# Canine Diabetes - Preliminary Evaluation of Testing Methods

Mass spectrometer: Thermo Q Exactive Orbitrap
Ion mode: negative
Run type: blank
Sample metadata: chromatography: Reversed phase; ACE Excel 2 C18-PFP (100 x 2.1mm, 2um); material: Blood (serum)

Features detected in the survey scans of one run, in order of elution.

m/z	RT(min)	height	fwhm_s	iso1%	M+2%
144.045	15.39	6.1e4	1	-	-
199.074	15.39	5.9e4	2	-	-
168.031	15.39	5.8e4	1	-	-
228.089	15.39	5.7e4	2	-	-
193.073	15.39	5.5e4	2	-	-
158.036	15.39	5.4e4	2	-	-
115.030	15.39	5.4e4	2	-	-
179.057	15.39	5.4e4	8	-	-
181.052	15.39	5.4e4	3	-	-
167.036	15.39	5.1e4	1	-	-
239.105	15.39	5.0e4	4	-	-
164.083	15.39	4.8e4	2	-	-
144.020	15.39	4.8e4	1	-	-
227.105	15.39	4.7e4	3	-	-
243.100	15.39	4.7e4	2	-	-
128.025	15.39	4.6e4	2	-	-
121.004	15.39	4.6e4	2	-	-
196.072	15.39	4.5e4	2	-	-
197.058	15.39	4.5e4	1	-	-
158.072	15.39	4.4e4	3	-	-
252.100	15.39	4.4e4	1	-	-
187.073	15.39	4.3e4	2	-	-
119.048	15.39	4.2e4	2	-	-
177.042	15.39	4.1e4	3	-	-
207.089	15.39	4.1e4	4	-	-
255.099	15.39	4.1e4	2	-	-
114.010	15.39	4.0e4	1	-	-
203.057	15.39	3.8e4	2	-	-
186.042	15.39	3.8e4	3	-	-
140.025	15.39	3.8e4	4	-	-
227.068	15.39	3.8e4	2	-	-
176.058	15.39	3.7e4	2	-	-
139.051	15.39	3.7e4	3	-	-
201.089	15.39	3.7e4	2	-	-
185.058	15.39	3.6e4	2	-	-
209.058	15.39	3.6e4	2	-	-
144.032	15.39	3.6e4	2	-	-
162.031	15.39	3.6e4	2	-	-
138.031	15.39	3.5e4	5	-	-
208.063	15.39	3.5e4	2	-	-
